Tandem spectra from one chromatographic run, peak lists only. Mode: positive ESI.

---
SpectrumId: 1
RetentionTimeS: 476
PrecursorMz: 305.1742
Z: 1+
productMz: [305.1743, 287.1643, 259.1698, 241.1596, 245.1540, 269.1542, 199.1475, 197.1329, 145.1015, 159.1173, 171.1173, 107.0859, 119.0857, 277.1413, 199.1119, 157.1016, 227.1438, 203.1062, 185.1331, 135.0807, 287.1288, 163.0757, 205.1226, 187.1123, 173.0963, 213.1638, 133.1016, 161.0965]
int: [999, 358, 252, 178, 168, 167, 131, 120, 119, 108, 100, 98, 96, 91, 90, 87, 87, 86, 83, 81, 80, 78, 78, 76, 74, 74, 74, 74]

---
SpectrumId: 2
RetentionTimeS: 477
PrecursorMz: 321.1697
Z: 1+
productMz: [321.1695, 257.1536, 303.1592, 275.1643, 285.1485, 159.1168, 229.1590, 303.1948, 233.1538, 121.1014, 261.1494, 145.1015, 119.0857, 161.0963, 187.1483, 133.1013, 173.1331, 211.1486, 123.0805, 201.1279, 173.0957, 107.0857, 171.1167, 215.1432, 149.0966, 147.1170, 247.1695, 157.1009]
int: [999, 666, 623, 447, 325, 271, 241, 228, 220, 220, 213, 210, 200, 197, 192, 177, 171, 169, 165, 163, 162, 150, 150, 150, 148, 148, 147, 138]

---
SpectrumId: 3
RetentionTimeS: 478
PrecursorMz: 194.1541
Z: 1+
productMz: [194.1542, 135.0442, 107.0495, 166.1593, 149.0602, 83.0855]
int: [999, 213, 14, 10, 8, 7]

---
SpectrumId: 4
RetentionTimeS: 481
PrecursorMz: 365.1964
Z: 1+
productMz: [347.1861, 301.1795, 273.1854, 291.1956, 319.1913, 147.1171, 365.1974, 329.1755, 283.1688, 139.0759, 217.1230, 125.0598, 255.1747, 81.0701, 161.1329, 133.1014, 195.1384, 135.1168, 245.1172, 171.1168, 119.0859, 203.1069, 107.0856, 145.1013, 193.1224, 93.0702, 259.1699, 245.1904]
int: [999, 649, 501, 405, 374, 348, 345, 301, 282, 276, 256, 229, 202, 201, 200, 184, 178, 171, 155, 142, 138, 125, 120, 110, 108, 106, 106, 105]

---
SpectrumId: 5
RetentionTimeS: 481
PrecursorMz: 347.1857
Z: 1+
productMz: [347.1846, 329.1747, 301.1797, 283.1691, 255.1752, 311.1630, 273.1850, 193.0860, 147.1167, 81.0700, 171.1171, 95.0857, 241.1585, 269.1534, 287.1649, 107.0857, 159.1166, 199.1116, 217.1222, 183.1171, 259.1686, 119.0857, 161.0963, 265.1588, 185.1330, 133.1013, 157.1016, 213.1280]
int: [999, 403, 295, 248, 188, 144, 140, 121, 117, 106, 98, 98, 97, 94, 93, 91, 91, 89, 86, 81, 81, 80, 79, 78, 77, 76, 76, 74]

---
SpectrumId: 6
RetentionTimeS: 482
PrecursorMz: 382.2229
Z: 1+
productMz: [347.1860, 365.1964, 301.1797, 273.1852, 319.1905, 291.1956, 139.0755, 195.1386, 283.1700, 125.0601, 217.1227, 147.1170, 329.1753, 161.1328, 255.1744, 221.1177, 245.1172, 193.1227, 109.0654, 81.0703, 245.1913, 145.1012, 119.0863, 107.0858, 189.0917, 165.0550, 257.1902, 191.1071]
int: [999, 510, 277, 201, 172, 171, 84, 77, 74, 69, 65, 65, 57, 56, 53, 50, 49, 48, 38, 36, 35, 34, 26, 21, 21, 20, 19, 19]

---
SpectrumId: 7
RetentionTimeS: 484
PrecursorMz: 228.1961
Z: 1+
productMz: [95.0857, 175.1484, 109.1013, 81.0701, 83.0858, 193.1591, 97.1014, 133.1013, 119.0857, 163.9404, 181.9512, 151.1487, 93.0699, 228.1961, 147.1174, 111.0808, 107.0857, 137.0968, 97.0649, 211.1697, 135.1171, 105.0701, 121.1013, 123.1171, 128.9508, 91.0544, 149.1327, 186.9568]
int: [999, 694, 617, 456, 383, 334, 304, 236, 187, 178, 160, 145, 140, 138, 130, 126, 91, 89, 78, 74, 73, 72, 68, 65, 65, 62, 58, 57]

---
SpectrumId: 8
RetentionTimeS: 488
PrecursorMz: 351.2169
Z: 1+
productMz: [315.1949, 287.2004, 195.1383, 333.2067, 95.0857, 135.1171, 351.2210, 333.1693, 161.1325, 119.0856, 273.1852, 187.1484, 263.2007, 177.1274, 159.1174, 297.1850, 305.2108, 109.1014, 269.1888, 287.1649, 121.1012, 259.2061, 81.0702, 315.1591, 245.1905, 107.0857, 147.1171, 133.1016]
int: [999, 895, 540, 538, 448, 397, 330, 278, 260, 257, 250, 250, 242, 231, 222, 216, 212, 208, 203, 198, 181, 180, 172, 163, 156, 146, 142, 137]

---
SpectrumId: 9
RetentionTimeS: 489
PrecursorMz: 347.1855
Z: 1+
productMz: [347.1847, 329.1746, 301.1798, 283.1691, 311.1628, 119.0858, 133.1013, 107.0857, 287.1638, 241.1597, 159.1176, 145.1013, 109.1009, 329.2096, 255.1743, 105.0701, 197.1316, 131.0857, 237.1631, 255.1384, 227.1433, 157.1015, 311.1979, 173.0964, 329.1389, 223.1486, 223.1129, 211.1139]
int: [999, 505, 352, 321, 225, 128, 126, 121, 113, 111, 107, 102, 89, 81, 61, 61, 60, 59, 59, 59, 57, 56, 54, 53, 52, 50, 48, 47]

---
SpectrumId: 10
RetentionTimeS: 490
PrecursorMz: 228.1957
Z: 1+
productMz: [95.0856, 175.1483, 109.1013, 81.0701, 83.0857, 193.1589, 97.1013, 133.1015, 119.0856, 228.1973, 93.0700, 151.1485, 111.0805, 147.1170, 163.9403, 137.0959, 181.9511, 123.1171, 105.0699, 97.0648, 149.1327, 211.1702, 91.0543, 79.0544, 135.1171, 107.0857, 85.0651, 186.9568]
int: [999, 733, 647, 379, 375, 319, 267, 175, 170, 130, 123, 121, 117, 116, 113, 90, 84, 83, 81, 74, 73, 63, 61, 60, 55, 47, 46, 46]

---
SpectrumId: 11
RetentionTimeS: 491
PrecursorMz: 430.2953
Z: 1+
productMz: [430.2956, 96.0809, 112.0758, 95.0493, 109.0649, 93.0700, 107.0855, 121.0651, 109.1013, 126.0916, 124.0759, 119.0855, 81.0701, 81.0338, 121.1014, 412.2849, 95.0857, 94.0652, 147.1169, 105.0702, 91.0543, 135.0805, 394.2751, 336.2533, 81.0577, 133.1010, 145.1015, 79.0545]
int: [999, 719, 684, 145, 132, 102, 89, 80, 74, 71, 69, 68, 68, 68, 63, 62, 52, 51, 48, 46, 46, 46, 45, 44, 43, 43, 42, 37]

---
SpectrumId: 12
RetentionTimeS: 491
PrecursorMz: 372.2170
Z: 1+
productMz: [372.2179, 354.2076, 336.1963, 326.2119, 199.1477, 308.2014, 270.1122, 318.1855, 344.2232, 121.1018, 252.1021, 331.1527, 95.0855, 331.1895, 258.1140, 290.1902, 280.1334, 283.2635, 177.1637, 266.1190, 135.1157, 354.1399, 176.0345]
int: [999, 186, 104, 52, 30, 26, 18, 10, 9, 9, 8, 8, 7, 7, 7, 7, 7, 7, 6, 6, 5, 5, 5]

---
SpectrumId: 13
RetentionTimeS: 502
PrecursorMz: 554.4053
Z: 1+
productMz: [554.4059, 536.3954, 518.3840, 312.2162, 156.1021, 444.3482, 462.3589, 238.1803, 500.3742, 480.3690, 95.0856, 294.2074, 147.1166, 426.3386, 110.0965, 284.2220, 102.0548, 133.1014, 138.0915, 220.1704, 266.2123, 135.1171, 121.1012, 81.0701, 210.1861, 196.1333, 175.1485, 159.1168]
int: [999, 187, 162, 112, 111, 77, 76, 73, 69, 60, 60, 42, 39, 28, 28, 24, 24, 23, 22, 19, 17, 17, 15, 10, 10, 9, 9, 9]

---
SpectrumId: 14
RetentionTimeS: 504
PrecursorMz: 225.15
productMz: [100.1121, 225.1498, 143.1180, 83.0856]
int: [999, 282, 207, 138]

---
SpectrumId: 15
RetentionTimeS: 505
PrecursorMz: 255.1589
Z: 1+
productMz: [195.1381, 109.1013, 149.1327, 139.0754, 151.1483, 167.1432, 255.1593, 137.0962, 95.0857, 125.0963, 193.1588, 135.0805, 191.1433, 151.1120, 111.0802, 153.0914, 175.1480, 107.0854, 123.1170, 135.1167, 83.0858, 123.0804, 237.1478, 199.0972, 119.0857, 121.1014, 81.0701, 173.1330]
int: [999, 168, 122, 122, 121, 94, 93, 68, 46, 43, 41, 40, 34, 26, 25, 25, 24, 24, 22, 22, 19, 19, 17, 15, 14, 11, 11, 10]

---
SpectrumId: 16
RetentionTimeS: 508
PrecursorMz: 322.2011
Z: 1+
productMz: [287.1640, 305.1745, 322.2024, 119.0857, 187.1119, 269.1549, 227.1442, 241.1589, 83.0494, 189.1276, 173.0967, 304.1618, 105.0698, 245.1550, 259.1681, 175.1119, 127.0756, 258.1577]
int: [999, 243, 124, 81, 64, 62, 59, 58, 42, 42, 30, 21, 15, 11, 11, 11, 11, 10]

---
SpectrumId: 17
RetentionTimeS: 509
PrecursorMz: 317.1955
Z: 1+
productMz: [111.0442, 101.0598, 129.0547, 153.1275, 147.0653, 135.1169, 171.1381, 83.0493, 107.0856, 281.1746, 95.0855, 97.0647, 271.1694, 93.0701, 81.0701, 109.1015, 299.1896, 111.0807, 299.1622, 133.1010, 83.0857, 197.1326, 257.1549, 111.1166, 171.1163, 173.0968, 157.1019, 121.1015]
int: [999, 922, 852, 727, 622, 556, 436, 165, 155, 124, 115, 113, 105, 100, 91, 89, 61, 59, 55, 53, 53, 51, 43, 27, 27, 26, 24, 24]

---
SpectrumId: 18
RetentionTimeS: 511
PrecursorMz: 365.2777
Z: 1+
productMz: [365.2780, 307.2715, 262.2143, 126.0527, 240.2326, 329.1750, 347.1870, 301.1793, 283.1688, 319.1904, 95.0854, 159.1173, 307.2360, 109.1013, 259.1679, 133.1017, 287.1642, 173.1330, 157.1023, 329.2108, 111.0806, 107.0855, 255.1736, 259.1338, 97.0652, 347.1483, 171.1170, 175.1124]
int: [999, 481, 375, 367, 235, 52, 50, 33, 29, 28, 25, 17, 16, 14, 13, 13, 13, 13, 13, 12, 12, 11, 11, 11, 11, 10, 10, 10]

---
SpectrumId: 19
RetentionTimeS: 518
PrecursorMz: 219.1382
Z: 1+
productMz: [177.0912, 219.1382, 164.0834, 163.0755, 191.1068, 121.0648, 149.0964, 149.0598, 135.0443, 135.0805, 173.1324, 159.0806, 131.0857, 159.1171, 107.0494, 121.1012, 123.0442, 201.1270, 201.0916, 153.0542]
int: [999, 597, 246, 166, 83, 53, 48, 46, 33, 29, 27, 26, 25, 23, 18, 16, 15, 14, 14, 14]

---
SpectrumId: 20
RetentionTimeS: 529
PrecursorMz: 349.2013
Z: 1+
productMz: [257.1538, 349.2019, 219.1020, 331.1899, 285.1851, 313.1790, 275.1638, 203.1067, 211.1483, 303.1950, 221.1173, 193.0861, 261.1487, 229.1227, 247.0972, 173.0968, 265.1071, 107.0857, 197.1324, 269.1905, 187.1122, 267.1736, 171.1169, 175.1117, 271.1686, 95.0856, 185.1320, 276.1724]
int: [999, 914, 660, 637, 567, 464, 421, 380, 366, 335, 334, 312, 298, 262, 259, 252, 245, 221, 221, 218, 207, 204, 198, 197, 191, 191, 189, 186]

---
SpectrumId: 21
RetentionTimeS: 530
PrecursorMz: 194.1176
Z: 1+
productMz: [194.1178, 135.0441, 107.0491, 149.0599, 170.9726]
int: [999, 522, 42, 12, 7]

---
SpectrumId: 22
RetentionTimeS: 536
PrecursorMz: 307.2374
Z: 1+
productMz: [289.2273, 307.2379, 261.2325, 289.1783, 261.1854, 173.0961, 205.1701, 247.1689, 289.1455, 271.1690, 233.1541, 119.0856, 205.1236, 121.1011, 193.1700, 201.1636, 215.1804, 159.1170, 135.1171, 189.1267, 109.0651, 243.1750, 133.1016, 147.1166, 247.2175, 173.1330, 161.0960, 197.1324]
int: [999, 574, 227, 41, 37, 29, 29, 27, 24, 24, 15, 15, 14, 14, 14, 14, 14, 13, 13, 12, 12, 12, 12, 11, 11, 11, 11, 11]

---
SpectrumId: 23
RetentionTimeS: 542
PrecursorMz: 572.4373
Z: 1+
productMz: [89.0598, 133.0861, 97.1013, 177.1124, 111.1170, 555.4119, 83.0857, 371.2279, 87.0442, 273.2433, 447.3468, 317.2678, 85.1012, 151.0968, 107.0705, 283.1747, 125.1326, 185.1906, 109.1013, 95.0856, 239.1496, 81.0701, 221.1388, 327.2025, 117.0911, 195.1224, 229.2166, 537.3986]
int: [999, 599, 308, 212, 204, 161, 153, 61, 49, 46, 46, 46, 45, 43, 41, 35, 33, 33, 31, 31, 30, 29, 27, 25, 19, 12, 12, 11]

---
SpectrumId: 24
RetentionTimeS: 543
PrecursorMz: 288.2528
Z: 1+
productMz: [288.2531, 116.0707, 102.0551, 270.2432, 86.0602, 210.2215, 281.7776, 247.1296, 123.9030, 98.0962, 242.1592, 242.2480, 188.8964, 112.9471]
int: [999, 531, 192, 36, 26, 9, 9, 9, 8, 7, 7, 7, 6, 6]

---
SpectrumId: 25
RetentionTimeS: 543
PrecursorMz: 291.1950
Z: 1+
productMz: [273.1848, 291.1949, 231.1746, 229.1590, 255.1741, 175.1117, 203.1434, 213.1638, 211.1484, 133.1015, 171.1169, 107.0856, 215.1438, 227.1798, 119.0857, 149.0963, 189.1276, 161.1329, 95.0856, 231.1392, 199.1121, 159.1167, 173.1334, 217.1230, 185.1336, 245.1901, 177.1287, 147.1180]
int: [999, 420, 287, 140, 128, 125, 106, 99, 97, 86, 66, 56, 56, 56, 53, 47, 45, 42, 40, 40, 37, 36, 34, 31, 30, 30, 30, 29]

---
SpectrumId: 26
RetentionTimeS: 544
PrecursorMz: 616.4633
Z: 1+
productMz: [89.0598, 133.0860, 97.1012, 177.1125, 111.1169, 83.0856, 117.0911, 599.4365, 447.3470, 87.0442, 85.1013, 283.1729, 107.0703, 415.2545, 273.2444, 175.1341, 140.0679, 407.9960, 185.1911]
int: [999, 646, 266, 212, 183, 161, 113, 110, 101, 74, 39, 32, 31, 30, 29, 27, 25, 24, 21]

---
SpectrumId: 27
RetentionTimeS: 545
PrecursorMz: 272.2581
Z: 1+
productMz: [213.1852, 272.2587, 254.2480, 104.0707, 100.0756]
int: [999, 513, 121, 39, 10]

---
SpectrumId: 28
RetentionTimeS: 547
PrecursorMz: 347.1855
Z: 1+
productMz: [347.1865, 255.1740, 301.1793, 283.1688, 329.1752, 183.1168, 159.1168, 171.1172, 239.1806, 185.0969, 237.1647, 231.1021, 187.1124, 157.1016, 213.1282, 257.1909, 311.1642, 81.0701, 197.1334, 119.0859, 95.0858, 329.2124, 109.1017, 199.1125, 201.1282, 145.1014, 133.1014, 107.0858]
int: [999, 381, 369, 347, 240, 227, 210, 155, 126, 125, 121, 120, 119, 119, 113, 113, 97, 87, 86, 83, 81, 68, 51, 50, 48, 47, 42, 41]

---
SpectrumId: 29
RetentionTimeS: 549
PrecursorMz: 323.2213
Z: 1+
productMz: [133.1013, 213.1640, 231.1746, 147.1170, 323.2221, 121.1013, 135.1169, 119.0857, 105.0701, 131.0857, 171.1168, 145.1014, 91.0544, 107.0856, 93.0699, 203.1797, 81.0701, 79.0544, 95.0855, 157.1015, 305.2108, 189.1641, 249.1852, 149.0967, 143.0856, 185.1328, 85.0650, 203.1439]
int: [999, 956, 801, 737, 659, 559, 494, 439, 382, 370, 370, 344, 333, 314, 274, 270, 259, 236, 229, 222, 214, 158, 151, 132, 123, 120, 119, 117]

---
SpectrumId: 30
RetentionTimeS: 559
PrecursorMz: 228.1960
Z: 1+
productMz: [95.0856, 175.1483, 109.1014, 83.0857, 81.0701, 193.1589, 97.1014, 133.1012, 163.9406, 181.9506, 119.0857, 111.0806, 93.0699, 107.0855, 151.1483, 228.1958, 146.9614, 147.1170, 128.9505, 135.1169, 137.0960, 186.9561, 211.1700, 97.0649, 105.0695, 123.1169, 121.1016, 153.9571]
int: [999, 789, 696, 492, 490, 320, 264, 244, 218, 175, 164, 150, 131, 124, 123, 122, 122, 121, 108, 99, 96, 92, 91, 90, 82, 48, 42, 41]

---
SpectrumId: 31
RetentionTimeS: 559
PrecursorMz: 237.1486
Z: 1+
productMz: [113.0235, 237.1484, 121.1014, 219.1383, 125.1327, 85.0285, 173.1326, 83.0858, 137.0602, 95.0856, 177.1273, 131.0342, 201.1272, 111.0441, 159.1170, 172.9772, 107.0858, 191.1425, 109.0653, 81.0702, 109.1011, 177.0910, 155.0705, 123.1168, 119.0857, 191.1070, 141.0546, 163.0756]
int: [999, 204, 167, 134, 113, 108, 91, 74, 66, 44, 41, 37, 36, 34, 34, 34, 29, 18, 18, 17, 16, 16, 15, 15, 14, 14, 14, 11]

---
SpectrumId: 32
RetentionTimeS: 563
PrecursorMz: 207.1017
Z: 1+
productMz: [189.0912, 207.1016, 161.0964, 147.0806, 119.0854, 133.1012, 105.0701, 115.9638, 165.1134, 91.0544, 133.9746, 93.0700, 109.1013, 143.0855, 146.0725, 147.1173, 165.0914, 165.1267]
int: [999, 175, 106, 103, 55, 52, 51, 32, 29, 29, 28, 27, 24, 21, 20, 18, 17, 13]

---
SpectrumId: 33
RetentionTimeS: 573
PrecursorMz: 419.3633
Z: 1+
productMz: [384.3265, 105.0700, 131.0857, 117.0699, 401.3528, 355.3005, 145.1014, 143.0859, 122.0964, 157.1014, 81.0701, 95.0856, 367.2992, 419.3640, 171.1170, 187.1484, 109.1012, 91.0544, 159.1168, 107.0854, 173.1327, 183.1166, 129.0704, 97.1012, 120.0806, 185.1325, 197.1324, 93.0703]
int: [999, 768, 332, 285, 258, 133, 133, 74, 65, 62, 58, 55, 54, 50, 47, 46, 42, 41, 41, 25, 24, 20, 20, 20, 20, 19, 18, 18]

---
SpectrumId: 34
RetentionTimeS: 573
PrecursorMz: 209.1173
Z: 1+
productMz: [191.1068, 209.1172, 84.9599, 163.1121, 107.0855, 162.0679, 145.1016, 93.0699, 121.1014, 117.9595, 135.0804, 135.1171, 149.0966, 121.0649, 135.9701, 143.9971, 102.9703, 167.1067, 145.0008, 150.0664, 109.1011, 153.0913, 105.0701]
int: [999, 137, 51, 49, 34, 34, 31, 30, 27, 25, 24, 22, 21, 18, 16, 15, 14, 12, 12, 12, 12, 11, 11]

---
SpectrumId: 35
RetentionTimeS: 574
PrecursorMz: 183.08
productMz: [105.0336, 113.9638, 131.9744, 183.0806, 159.9693, 141.9588, 90.9478, 95.0492, 154.9903, 118.9677, 108.9586]
int: [999, 518, 308, 218, 126, 81, 49, 47, 35, 19, 16]

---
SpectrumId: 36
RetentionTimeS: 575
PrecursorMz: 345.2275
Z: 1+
productMz: [129.0548, 101.0598, 111.0442, 147.0654, 163.1483, 181.1591, 199.1687, 83.0494, 107.0857, 81.0702, 83.0857, 97.1015, 121.1011, 327.1580, 327.1910, 299.1989, 109.1012, 93.0703, 225.1275, 95.0857, 95.0491, 267.1756, 111.0801, 211.1484, 135.1168, 187.1121, 227.1430, 281.1867]
int: [999, 937, 881, 714, 607, 545, 341, 259, 163, 160, 148, 124, 113, 96, 91, 71, 67, 61, 53, 53, 52, 52, 51, 50, 48, 47, 47, 46]

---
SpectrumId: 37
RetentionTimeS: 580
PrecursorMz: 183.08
productMz: [113.9638, 105.0336, 131.9744, 159.9693, 183.0807, 141.9588, 90.9478, 154.9905, 108.9585, 95.0491, 123.0805, 118.9675, 165.0916, 148.9772, 141.0546, 97.9690]
int: [999, 659, 596, 232, 142, 129, 90, 60, 32, 30, 24, 23, 14, 13, 10, 10]

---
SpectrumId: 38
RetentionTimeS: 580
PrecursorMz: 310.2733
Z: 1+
productMz: [81.0701, 292.2629, 86.0602, 95.0856, 109.1013, 135.1170, 107.0859, 93.0700, 105.0699, 131.0857, 79.0545, 123.1168, 121.1012, 179.1791, 119.0853, 145.1005, 274.2513, 80.0494, 257.2254, 159.1166, 133.1008, 94.0649, 173.1319, 147.1163, 112.0754, 91.0539, 110.0597, 82.0650]
int: [999, 632, 522, 471, 226, 207, 190, 183, 172, 171, 170, 164, 157, 151, 143, 136, 128, 122, 113, 110, 107, 105, 98, 89, 87, 86, 83, 82]

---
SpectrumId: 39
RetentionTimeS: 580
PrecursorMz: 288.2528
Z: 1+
productMz: [106.0864, 88.0758, 227.2010, 288.2517, 270.2429, 95.0856, 109.1012]
int: [999, 498, 237, 172, 37, 19, 15]

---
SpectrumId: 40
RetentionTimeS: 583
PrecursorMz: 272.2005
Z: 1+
productMz: [272.2008, 214.1592, 174.1279, 199.1357, 215.1672, 172.1119, 158.0967, 200.1432, 197.1326, 198.1279, 132.0807, 257.1741, 184.1115]
int: [999, 347, 227, 160, 77, 16, 15, 14, 13, 9, 9, 9, 7]

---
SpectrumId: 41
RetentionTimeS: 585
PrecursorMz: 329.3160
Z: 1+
productMz: [268.2635, 329.3164, 95.0855, 211.2054, 311.2003]
int: [999, 104, 18, 15, 12]

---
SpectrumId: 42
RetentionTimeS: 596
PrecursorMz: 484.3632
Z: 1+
productMz: [170.1178, 172.1334, 279.2324, 154.1227, 184.0737, 104.1071, 169.1228, 297.2413, 109.1012, 81.0702, 185.0765, 105.1105, 107.0856, 140.0692, 466.3525, 125.0964, 95.0854, 188.1300, 177.0559, 135.1167, 81.8852, 97.1010, 103.1264, 79.0545]
int: [999, 327, 250, 242, 220, 182, 93, 77, 74, 71, 70, 67, 63, 56, 49, 48, 47, 43, 41, 41, 40, 38, 37, 36]

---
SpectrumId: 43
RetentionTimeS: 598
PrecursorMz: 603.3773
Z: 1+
productMz: [448.3425, 430.3332, 412.3213, 208.0888, 156.0423, 328.2609, 95.0492, 209.0929, 499.6801, 222.1250, 81.0700, 187.7742, 178.1237, 260.9060, 345.8012, 537.3990, 105.0704, 90.9846]
int: [999, 587, 367, 136, 57, 43, 40, 39, 39, 38, 36, 35, 35, 34, 34, 32, 28, 26]

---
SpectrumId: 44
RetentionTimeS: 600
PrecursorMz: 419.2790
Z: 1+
productMz: [419.2802, 209.1174, 181.1225, 321.1695, 97.1013, 125.0962, 83.0130, 180.1149, 211.1695, 265.1427, 221.1541, 137.0961, 113.0602, 153.1277, 139.1122, 95.0859, 141.0551, 151.1118, 401.2323, 109.1013, 135.0805, 107.0858, 123.0803, 193.1592, 191.1067, 219.1383, 119.0857, 95.0492]
int: [999, 445, 313, 83, 49, 43, 31, 29, 24, 23, 23, 22, 21, 20, 19, 18, 18, 17, 16, 16, 15, 15, 14, 13, 13, 8, 7, 7]

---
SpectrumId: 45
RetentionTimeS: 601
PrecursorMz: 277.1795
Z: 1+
productMz: [165.0549, 147.0442, 221.1177, 203.1069, 259.1696, 277.1794, 89.0599, 119.0496]
int: [999, 739, 483, 187, 55, 40, 26, 19]

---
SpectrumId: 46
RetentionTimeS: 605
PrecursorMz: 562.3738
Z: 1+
productMz: [104.1071, 562.3748, 132.1020, 178.1074, 86.0966]
int: [999, 849, 230, 55, 47]

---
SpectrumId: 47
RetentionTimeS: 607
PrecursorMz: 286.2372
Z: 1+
productMz: [156.1022, 128.1071, 174.1127, 286.2379, 86.0603]
int: [999, 502, 147, 49, 12]

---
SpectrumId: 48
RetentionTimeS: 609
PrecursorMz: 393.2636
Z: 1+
productMz: [137.0963, 153.0913, 183.1382, 109.1013, 211.1331, 193.1223, 155.1072, 165.1278, 393.2619, 97.0650, 113.0599, 307.1932, 95.0855, 95.0489, 125.0599, 375.2546, 125.0962, 81.0700, 135.0812, 107.0857, 127.1124, 119.0859, 239.1648, 319.2258, 267.1597, 147.1171, 123.0805, 163.1121]
int: [999, 421, 387, 345, 238, 214, 148, 110, 95, 92, 78, 33, 24, 22, 21, 21, 19, 19, 18, 17, 16, 16, 16, 15, 15, 15, 14, 14]

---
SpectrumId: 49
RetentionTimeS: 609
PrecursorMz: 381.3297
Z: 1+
productMz: [381.3303, 145.0430, 129.0480, 363.3185, 365.2980, 347.2887, 131.0270, 113.0167, 95.0158, 145.1008, 147.0224, 340.1980, 108.8682]
int: [999, 159, 146, 68, 37, 27, 17, 8, 8, 7, 6, 6, 5]

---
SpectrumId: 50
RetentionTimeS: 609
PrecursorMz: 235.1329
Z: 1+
productMz: [217.1228, 235.1327, 189.1644, 119.0857, 133.1012, 179.0704, 121.1013, 175.0755, 95.0856, 147.1165, 175.1484, 133.0650, 175.1124, 179.1068, 105.0699, 107.0857, 189.1278, 109.1014, 161.1323, 135.1177, 161.0969, 188.0835, 147.0807, 217.1945, 217.1561, 135.0799, 193.1223, 161.0592]
int: [999, 694, 162, 142, 123, 119, 114, 113, 111, 111, 104, 98, 87, 59, 59, 56, 48, 47, 46, 46, 43, 42, 37, 34, 31, 31, 29, 28]

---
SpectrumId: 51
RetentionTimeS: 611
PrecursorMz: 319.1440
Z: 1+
productMz: [212.0711, 319.1433, 184.0755, 301.2162, 301.1355, 109.1013, 118.0655, 301.1809, 121.1012, 119.0858, 302.1436, 213.0781, 107.0855, 93.0703, 95.0856, 304.1221, 171.1167, 291.1500, 159.1163, 145.1018, 147.1173, 273.1475, 135.0809, 173.1324, 213.1647, 283.1704, 187.1483, 213.1288]
int: [999, 992, 309, 264, 247, 188, 175, 139, 101, 101, 98, 95, 84, 74, 73, 68, 64, 64, 62, 61, 60, 60, 55, 54, 53, 53, 50, 50]

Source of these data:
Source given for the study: environmental samples
MS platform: Q Exactive
Extract: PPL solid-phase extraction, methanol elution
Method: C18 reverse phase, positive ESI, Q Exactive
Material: seawater dissolved organic matter
Latitude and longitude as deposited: 34.85 N, 121.51 W
Project: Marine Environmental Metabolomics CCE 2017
